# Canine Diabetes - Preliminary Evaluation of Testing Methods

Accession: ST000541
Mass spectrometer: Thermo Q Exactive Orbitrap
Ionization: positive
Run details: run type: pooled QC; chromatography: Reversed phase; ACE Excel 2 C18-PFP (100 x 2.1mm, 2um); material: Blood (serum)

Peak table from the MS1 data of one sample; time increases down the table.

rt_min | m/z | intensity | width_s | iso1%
0.06 | 149.082 | 1.3e6 | 1 | -
0.06 | 161.082 | 8.2e5 | 1 | -
0.06 | 127.072 | 1.8e6 | 1 | -
0.06 | 129.040 | 1.5e6 | 1 | -
0.06 | 126.077 | 8.8e5 | 1 | -
0.06 | 127.061 | 8.7e5 | 1 | -
0.06 | 152.068 | 6.1e5 | 1 | -
0.06 | 154.083 | 5.2e5 | 1 | -
0.06 | 153.051 | 4.7e5 | 1 | -
0.06 | 141.088 | 4.5e5 | 1 | -
0.06 | 137.057 | 4.4e5 | 1 | -
0.06 | 140.057 | 4.2e5 | 1 | -
0.06 | 139.072 | 3.8e5 | 1 | -
0.06 | 143.067 | 3.7e5 | 1 | -
0.06 | 151.072 | 3.7e5 | 1 | -
0.06 | 156.051 | 3.7e5 | 1 | -
0.06 | 153.088 | 3.5e5 | 1 | -
0.06 | 140.093 | 2.9e5 | 1 | -
0.06 | 100.050 | 2.9e5 | 1 | -
0.06 | 166.083 | 2.7e5 | 1 | -
0.06 | 168.099 | 2.7e5 | 1 | -
0.06 | 179.079 | 2.7e5 | 1 | -
0.06 | 136.062 | 2.5e5 | 1 | -
0.06 | 154.072 | 2.5e5 | 1 | -
0.06 | 152.057 | 2.5e5 | 1 | -
0.06 | 760.582 | 1.7e6 | 1 | 40
0.06 | 784.584 | 1.7e6 | 1 | 54
0.06 | 806.569 | 1.3e6 | 1 | 46
0.06 | 247.166 | 1.0e6 | 1 | -
0.06 | 146.980 | 1.0e6 | 1 | -
0.06 | 836.615 | 8.9e5 | 1 | 56
0.06 | 74.096 | 8.3e5 | 1 | -
0.06 | 126.102 | 7.2e5 | 1 | -
0.06 | 120.015 | 6.2e5 | 1 | -
0.06 | 103.086 | 5.9e5 | 1 | -
0.06 | 782.567 | 5.8e5 | 1 | 51
0.06 | 197.000 | 5.8e5 | 1 | -
0.06 | 808.581 | 5.8e5 | 1 | 51
0.06 | 87.092 | 5.4e5 | 1 | -
0.06 | 125.082 | 5.3e5 | 1 | -
0.06 | 122.071 | 4.8e5 | 1 | -
0.06 | 432.265 | 4.5e5 | 1 | -
0.06 | 97.076 | 4.4e5 | 1 | -
0.06 | 756.553 | 4.1e5 | 1 | -
0.06 | 794.609 | 3.5e5 | 1 | -
0.06 | 832.583 | 3.5e5 | 1 | -
0.06 | 121.051 | 3.3e5 | 1 | -
0.06 | 88.112 | 3.2e5 | 1 | -
0.06 | 165.113 | 3.1e5 | 1 | -
0.06 | 131.081 | 3.1e5 | 1 | -
0.06 | 140.082 | 3.0e5 | 1 | -
0.06 | 780.549 | 2.6e5 | 1 | -
0.06 | 70.991 | 2.4e5 | 1 | -
0.06 | 420.763 | 1.8e6 | 1 | 47
0.06 | 114.016 | 1.2e6 | 1 | -
0.06 | 407.753 | 1.2e6 | 1 | 43
0.06 | 282.910 | 1.1e6 | 1 | 19
0.06 | 419.755 | 1.1e6 | 1 | 58
0.06 | 130.533 | 8.9e5 | 1 | -
0.06 | 226.011 | 8.3e5 | 1 | -
0.06 | 430.747 | 7.9e5 | 1 | 53
0.06 | 100.014 | 7.2e5 | 1 | -
0.06 | 242.283 | 6.1e5 | 1 | -
0.06 | 101.509 | 5.5e5 | 1 | -
0.06 | 445.771 | 5.3e5 | 1 | -
0.06 | 92.503 | 4.9e5 | 1 | -
0.06 | 132.035 | 4.6e5 | 1 | -
0.06 | 254.915 | 3.9e5 | 1 | -
0.06 | 87.055 | 3.8e5 | 1 | -
0.06 | 166.097 | 3.7e5 | 1 | -
0.06 | 228.007 | 3.0e5 | 1 | -
0.06 | 118.028 | 2.8e5 | 1 | -
0.06 | 159.982 | 2.7e5 | 1 | -
0.06 | 133.530 | 2.6e5 | 1 | -
0.06 | 125.071 | 2.3e5 | 1 | -
0.06 | 142.991 | 2.3e5 | 1 | -
0.06 | 115.086 | 2.3e5 | 1 | -
0.06 | 165.983 | 2.3e5 | 1 | -
0.07 | 140.961 | 1.6e6 | 1 | -
0.07 | 118.086 | 1.5e6 | 34 | 6
0.07 | 139.988 | 1.1e6 | 1 | -
0.07 | 119.025 | 1.0e6 | 1 | -
0.07 | 100.011 | 8.4e5 | 1 | -
0.07 | 140.995 | 6.5e5 | 1 | -
0.07 | 77.500 | 6.2e5 | 1 | -
0.07 | 163.991 | 5.8e5 | 1 | -
0.07 | 91.008 | 5.7e5 | 1 | -
0.07 | 113.518 | 5.2e5 | 1 | -
0.07 | 205.017 | 5.0e5 | 1 | -
0.07 | 153.993 | 4.5e5 | 1 | -
0.07 | 91.006 | 4.3e5 | 1 | -
0.07 | 78.999 | 3.9e5 | 1 | -
0.07 | 119.523 | 3.7e5 | 1 | -
0.07 | 122.964 | 3.5e5 | 1 | -
0.07 | 147.976 | 3.5e5 | 1 | -
0.07 | 133.032 | 3.3e5 | 1 | -
0.07 | 77.001 | 3.3e5 | 1 | -
0.07 | 105.042 | 2.9e5 | 1 | -
0.07 | 224.011 | 1.9e6 | 1 | -
0.07 | 159.969 | 1.4e6 | 1 | -
0.07 | 287.888 | 1.4e6 | 1 | -
0.07 | 148.474 | 1.4e6 | 1 | -
0.07 | 94.045 | 1.3e6 | 1 | -
0.07 | 139.963 | 1.0e6 | 1 | -
0.07 | 130.521 | 8.0e5 | 1 | -
0.07 | 200.995 | 7.0e5 | 1 | -
0.07 | 87.004 | 6.8e5 | 1 | -
0.07 | 137.987 | 6.0e5 | 1 | -
0.07 | 107.517 | 5.5e5 | 1 | -
0.07 | 300.920 | 5.3e5 | 1 | -
0.07 | 152.995 | 5.2e5 | 1 | -
0.07 | 138.495 | 5.1e5 | 1 | -
0.07 | 105.520 | 4.9e5 | 1 | -
0.07 | 168.987 | 4.7e5 | 1 | -
0.07 | 327.918 | 4.5e5 | 1 | -
0.07 | 271.916 | 4.0e5 | 1 | -
0.07 | 163.491 | 3.5e5 | 1 | -
0.07 | 196.017 | 3.4e5 | 1 | -
0.07 | 234.957 | 3.4e5 | 1 | -
0.07 | 286.891 | 3.4e5 | 1 | -
0.07 | 312.943 | 3.3e5 | 1 | -
0.07 | 116.107 | 2.7e5 | 1 | -
0.07 | 201.991 | 2.5e5 | 1 | -
0.07 | 195.993 | 7.0e5 | 2 | -
0.07 | 116.524 | 5.8e5 | 1 | -
0.07 | 167.998 | 3.4e5 | 1 | -
0.07 | 149.988 | 3.1e5 | 1 | -
0.07 | 125.529 | 2.6e5 | 1 | -
0.08 | 130.966 | 1.2e6 | 2 | -
0.08 | 199.987 | 1.1e6 | 2 | -
0.08 | 119.014 | 3.1e5 | 1 | -
0.08 | 86.096 | 5.9e5 | 4 | 7
0.08 | 104.107 | 5.8e5 | 18 | -
0.08 | 90.977 | 2.3e5 | 12 | -
0.14 | 97.065 | 2.7e5 | 19 | -
0.16 | 87.044 | 9.3e5 | 16 | -
0.16 | 176.972 | 3.9e5 | 30 | -
0.16 | 85.065 | 3.7e5 | 16 | 8
0.17 | 109.101 | 2.5e5 | 28 | -
0.17 | 111.080 | 5.1e5 | 24 | -
0.17 | 113.096 | 3.8e5 | 22 | 9
0.18 | 129.091 | 1.5e6 | 21 | 8
0.18 | 99.080 | 3.5e5 | 17 | -
0.19 | 143.106 | 8.0e5 | 25 | -
0.19 | 113.060 | 7.0e5 | 31 | -
0.19 | 125.096 | 4.8e5 | 28 | 10
0.19 | 127.075 | 5.3e5 | 29 | -
0.19 | 127.112 | 3.5e5 | 26 | -
0.19 | 117.055 | 3.1e5 | 31 | -
0.19 | 171.138 | 2.4e5 | 30 | -
0.20 | 88.076 | 4.9e5 | 32 | -
0.20 | 85.028 | 2.8e5 | 30 | -
0.20 | 74.060 | 1.6e6 | 22 | -
0.20 | 114.055 | 4.0e5 | 31 | -
0.20 | 186.956 | 2.9e5 | 31 | -
0.20 | 125.060 | 2.5e5 | 30 | -
0.21 | 200.995 | 6.7e5 | 28 | 6
0.21 | 94.005 | 5.6e5 | 18 | -
0.21 | 139.112 | 2.4e5 | 28 | -
0.22 | 99.044 | 4.2e5 | 32 | 7
0.24 | 119.081 | 1.4e6 | 21 | -
0.24 | 157.122 | 4.2e5 | 30 | -
0.24 | 88.039 | 2.8e5 | 24 | -
0.25 | 141.091 | 3.8e5 | 30 | -
0.25 | 102.055 | 3.1e5 | 31 | -
0.25 | 115.039 | 2.3e5 | 29 | -
0.26 | 143.070 | 2.5e5 | 31 | -
0.28 | 100.039 | 2.4e5 | 32 | -
0.29 | 177.979 | 3.6e5 | 25 | -
0.29 | 129.055 | 3.2e5 | 29 | -
0.31 | 130.008 | 2.8e5 | 28 | -
0.32 | 99.055 | 3.0e5 | 33 | -
0.43 | 122.019 | 4.7e5 | 26 | -
0.45 | 150.014 | 4.3e5 | 26 | -
0.49 | 120.024 | 4.1e5 | 27 | -
0.53 | 139.982 | 6.1e5 | 29 | -
0.56 | 136.953 | 6.6e5 | 18 | -
0.56 | 157.974 | 2.6e5 | 26 | -
0.56 | 118.942 | 9.1e5 | 20 | -
0.56 | 139.963 | 4.8e5 | 25 | -
0.57 | 203.223 | 6.9e5 | 9 | 11
0.58 | 79.519 | 7.4e5 | 2 | -
0.58 | 89.035 | 2.3e5 | 29 | -
0.59 | 84.037 | 3.3e5 | 3 | -
0.59 | 101.025 | 3.0e5 | 3 | -
0.59 | 94.521 | 2.3e5 | 3 | -
0.59 | 102.535 | 8.7e5 | 3 | -
0.59 | 157.014 | 5.6e5 | 3 | -
0.59 | 142.989 | 4.4e5 | 3 | -
0.59 | 92.043 | 3.9e5 | 3 | -
0.59 | 89.545 | 3.0e5 | 3 | -
0.59 | 154.497 | 2.7e5 | 3 | -
0.60 | 97.028 | 1.1e6 | 4 | -
0.60 | 79.520 | 1.0e6 | 2 | -
0.60 | 82.022 | 7.6e5 | 3 | -
0.60 | 101.528 | 6.9e5 | 3 | -
0.60 | 97.534 | 6.3e5 | 3 | -
0.60 | 81.014 | 5.6e5 | 3 | -
0.60 | 88.525 | 5.1e5 | 4 | -
0.60 | 71.029 | 4.7e5 | 3 | -
0.60 | 92.541 | 4.1e5 | 3 | -
0.60 | 92.522 | 1.9e6 | 3 | -
0.60 | 73.532 | 1.6e6 | 3 | -
0.60 | 70.514 | 5.5e5 | 2 | -
0.60 | 118.035 | 5.0e5 | 3 | -
0.60 | 142.035 | 3.9e5 | 3 | -
0.60 | 125.011 | 3.2e5 | 3 | -
0.60 | 134.991 | 2.6e5 | 3 | -
0.60 | 82.014 | 1.3e6 | 3 | -
0.60 | 129.979 | 1.1e6 | 3 | -
0.60 | 158.011 | 8.6e5 | 3 | -
0.60 | 132.014 | 7.7e5 | 3 | 15
0.60 | 147.989 | 6.5e5 | 3 | -
0.60 | 91.524 | 6.1e5 | 3 | -
0.60 | 190.002 | 5.9e5 | 3 | -
0.60 | 203.033 | 5.9e5 | 3 | -
0.60 | 95.044 | 5.8e5 | 3 | -
0.60 | 223.988 | 4.4e5 | 3 | -
0.60 | 104.523 | 4.1e5 | 3 | -
0.60 | 94.546 | 4.1e5 | 3 | -
0.60 | 106.539 | 4.0e5 | 3 | -
0.60 | 164.040 | 4.0e5 | 3 | -
0.60 | 116.002 | 3.4e5 | 4 | -
0.60 | 124.015 | 2.9e5 | 3 | -
0.60 | 88.521 | 2.7e5 | 3 | -
0.60 | 88.952 | 2.5e5 | 3 | -
0.60 | 170.040 | 2.5e5 | 3 | -
0.60 | 74.531 | 2.4e5 | 3 | -
0.61 | 100.033 | 1.7e6 | 4 | -
0.61 | 174.024 | 1.6e6 | 3 | 13
0.61 | 114.987 | 1.4e6 | 3 | 15
0.61 | 108.536 | 1.3e6 | 4 | -
0.61 | 123.040 | 1.3e6 | 3 | -
0.61 | 234.961 | 1.1e6 | 3 | -
0.61 | 187.056 | 8.8e5 | 3 | -
0.61 | 144.992 | 7.2e5 | 3 | -
0.61 | 155.030 | 6.4e5 | 3 | -
0.61 | 100.029 | 5.7e5 | 3 | -
0.61 | 114.004 | 5.4e5 | 3 | -
0.61 | 127.003 | 4.9e5 | 3 | -
0.61 | 93.015 | 4.6e5 | 3 | -
0.61 | 200.972 | 4.1e5 | 3 | -
0.61 | 260.009 | 4.0e5 | 3 | -
0.61 | 84.011 | 2.6e5 | 3 | -
0.61 | 104.030 | 2.5e5 | 3 | -
0.61 | 265.015 | 2.3e5 | 3 | -
0.61 | 118.984 | 2.2e5 | 3 | -
0.61 | 185.023 | 1.9e6 | 3 | 6
0.61 | 241.999 | 1.5e6 | 3 | 26
0.61 | 136.008 | 9.4e5 | 3 | -
0.61 | 91.024 | 9.0e5 | 3 | -
0.61 | 97.991 | 8.7e5 | 3 | -
0.61 | 218.983 | 1.6e6 | 3 | -
0.61 | 214.917 | 1.6e6 | 3 | 3
0.61 | 111.039 | 1.4e6 | 3 | -
0.61 | 257.976 | 1.4e6 | 3 | 16
0.61 | 83.060 | 9.0e5 | 4 | 10
0.61 | 198.939 | 5.3e5 | 3 | 18
0.61 | 273.954 | 5.2e5 | 3 | -
0.61 | 219.984 | 5.0e5 | 3 | -
0.61 | 106.963 | 3.7e5 | 3 | -
0.61 | 250.938 | 3.7e5 | 3 | -
0.61 | 171.006 | 3.4e5 | 3 | -
0.61 | 147.516 | 3.1e5 | 3 | -
0.61 | 187.986 | 2.3e5 | 4 | -
0.62 | 239.966 | 1.9e6 | 3 | 16
0.62 | 232.928 | 1.7e6 | 3 | -
0.62 | 116.071 | 1.3e6 | 2 | 6
0.62 | 255.944 | 1.1e6 | 3 | -
0.62 | 115.086 | 3.6e5 | 1 | -
0.62 | 130.086 | 5.7e5 | 2 | -
0.62 | 156.042 | 1.1e6 | 2 | 10
0.62 | 282.904 | 7.6e5 | 1 | -
0.62 | 334.914 | 6.9e5 | 1 | 17
0.62 | 266.927 | 6.5e5 | 1 | -
0.62 | 284.937 | 4.0e5 | 1 | -
0.62 | 211.984 | 2.7e5 | 2 | -
0.62 | 268.960 | 2.4e5 | 1 | -
0.63 | 170.957 | 1.5e6 | 1 | -
0.63 | 154.980 | 7.6e5 | 1 | 13
0.63 | 193.973 | 5.8e5 | 1 | -
0.63 | 350.891 | 5.4e5 | 1 | -
0.63 | 136.969 | 5.2e5 | 1 | 16
0.63 | 402.901 | 4.3e5 | 1 | 21
0.63 | 177.996 | 3.9e5 | 1 | -
0.63 | 418.878 | 3.9e5 | 1 | -
0.63 | 124.037 | 2.9e5 | 5 | -
0.63 | 470.889 | 2.7e5 | 1 | -
0.63 | 318.936 | 2.4e5 | 1 | -
0.63 | 340.931 | 1.3e6 | 2 | 18
0.63 | 356.908 | 1.8e6 | 2 | 7
0.63 | 424.895 | 1.3e6 | 2 | 10
0.63 | 408.918 | 8.7e5 | 2 | 25
0.63 | 492.883 | 6.9e5 | 2 | -
0.63 | 628.858 | 4.2e5 | 2 | -
0.63 | 612.880 | 3.0e5 | 2 | 21
0.64 | 304.895 | 7.3e5 | 2 | -
0.64 | 560.870 | 5.3e5 | 2 | 15
0.64 | 476.906 | 4.7e5 | 2 | 22
0.64 | 696.844 | 4.1e5 | 2 | 17
0.64 | 544.893 | 3.7e5 | 2 | -
0.64 | 440.869 | 3.5e5 | 2 | -
0.64 | 236.907 | 3.2e5 | 2 | -
0.64 | 764.832 | 3.1e5 | 2 | 17
0.64 | 832.820 | 2.8e5 | 2 | -
0.64 | 680.868 | 2.5e5 | 1 | -
0.64 | 372.882 | 3.6e5 | 2 | -
0.64 | 165.089 | 2.6e5 | 4 | -
0.64 | 137.057 | 2.5e5 | 5 | -
0.64 | 83.022 | 7.9e5 | 5 | -
0.64 | 139.036 | 2.5e5 | 5 | -
0.65 | 151.073 | 3.1e5 | 4 | -
0.65 | 600.881 | 2.5e5 | 1 | -
0.65 | 710.851 | 3.4e5 | 1 | 26
0.65 | 105.042 | 3.1e5 | 4 | -
0.65 | 702.862 | 1.9e6 | 2 | 12
0.65 | 770.850 | 1.4e6 | 2 | 13
0.65 | 650.849 | 1.3e6 | 1 | 11
0.65 | 718.837 | 1.1e6 | 2 | 16
0.65 | 838.837 | 1.1e6 | 2 | 15
0.65 | 786.824 | 9.2e5 | 2 | 15
0.65 | 906.825 | 6.6e5 | 2 | 16
0.65 | 854.811 | 5.9e5 | 2 | 27
0.65 | 530.848 | 4.6e5 | 2 | -
0.65 | 974.813 | 4.4e5 | 2 | 22
0.65 | 676.856 | 4.3e5 | 1 | 19
0.65 | 922.798 | 3.9e5 | 2 | 25
0.65 | 608.868 | 3.3e5 | 2 | -
0.65 | 642.862 | 3.3e5 | 1 | 20
0.65 | 734.809 | 3.2e5 | 1 | 31
0.65 | 684.843 | 3.0e5 | 1 | 22
0.65 | 778.839 | 2.9e5 | 1 | -
0.65 | 802.797 | 2.9e5 | 1 | 23
0.65 | 668.870 | 2.9e5 | 1 | -
0.65 | 744.843 | 2.6e5 | 1 | -
0.65 | 990.786 | 2.5e5 | 1 | -
0.65 | 846.827 | 2.3e5 | 1 | -
0.65 | 752.832 | 2.3e5 | 1 | -
0.65 | 514.874 | 1.9e6 | 2 | 11
0.65 | 582.861 | 1.4e6 | 2 | 12
0.65 | 326.886 | 1.3e6 | 2 | -
0.65 | 394.873 | 1.2e6 | 2 | 8
0.65 | 462.861 | 9.8e5 | 2 | -
0.65 | 108.949 | 7.1e5 | 4 | -
0.65 | 598.835 | 4.1e5 | 1 | -
0.65 | 160.968 | 4.0e5 | 3 | -
0.65 | 666.823 | 3.8e5 | 1 | -
0.66 | 190.911 | 1.7e6 | 3 | 5
0.66 | 760.820 | 4.9e5 | 1 | -
0.66 | 828.808 | 4.1e5 | 1 | -
0.66 | 153.052 | 2.6e5 | 5 | -
0.66 | 896.796 | 2.5e5 | 1 | -
0.66 | 96.042 | 2.5e5 | 5 | -
0.66 | 110.021 | 2.3e5 | 3 | -
0.66 | 488.871 | 1.8e6 | 1 | -
0.66 | 556.859 | 1.3e6 | 1 | 10
0.66 | 624.846 | 1.0e6 | 1 | 14
0.66 | 504.845 | 9.5e5 | 1 | -
0.66 | 692.833 | 7.6e5 | 1 | -
0.66 | 572.832 | 6.8e5 | 1 | -
0.66 | 640.820 | 5.9e5 | 1 | -
0.66 | 490.869 | 5.7e5 | 1 | -
0.66 | 682.804 | 5.3e5 | 1 | -
0.66 | 708.807 | 4.7e5 | 1 | -
0.66 | 506.843 | 3.8e5 | 1 | -
0.66 | 776.795 | 3.6e5 | 1 | -
0.66 | 574.830 | 3.0e5 | 1 | -
0.66 | 694.830 | 2.6e5 | 1 | -
0.66 | 520.819 | 2.5e5 | 1 | -
0.66 | 844.782 | 2.4e5 | 1 | -
0.66 | 436.858 | 1.6e6 | 1 | -
0.66 | 478.842 | 1.1e6 | 1 | -
0.66 | 370.868 | 9.9e5 | 1 | -
0.66 | 480.840 | 7.4e5 | 1 | -
0.66 | 546.830 | 7.2e5 | 1 | -
0.66 | 438.855 | 6.3e5 | 1 | -
0.66 | 384.844 | 5.6e5 | 2 | -
0.66 | 548.827 | 5.5e5 | 1 | -
0.66 | 616.815 | 4.5e5 | 1 | -
0.66 | 562.803 | 4.2e5 | 1 | -
0.66 | 452.832 | 3.8e5 | 1 | -
0.66 | 630.790 | 3.6e5 | 1 | -
0.66 | 606.785 | 3.5e5 | 1 | -
0.66 | 564.802 | 3.2e5 | 1 | -
0.66 | 674.771 | 2.8e5 | 1 | -
0.66 | 632.789 | 2.7e5 | 1 | -
0.66 | 386.842 | 2.6e5 | 2 | -
0.66 | 672.775 | 2.6e5 | 1 | -
0.66 | 688.750 | 2.2e5 | 1 | -
0.67 | 410.855 | 1.9e6 | 1 | 5
0.67 | 426.829 | 1.2e6 | 2 | -
0.67 | 177.061 | 1.1e6 | 1 | -
0.67 | 191.076 | 1.1e6 | 2 | -
0.67 | 428.826 | 8.7e5 | 2 | -
0.67 | 302.880 | 8.1e5 | 2 | -
0.67 | 494.816 | 6.3e5 | 2 | -
0.67 | 538.798 | 4.9e5 | 1 | -
0.67 | 536.801 | 4.8e5 | 1 | -
0.67 | 496.814 | 4.3e5 | 1 | -
0.67 | 604.787 | 4.0e5 | 1 | -
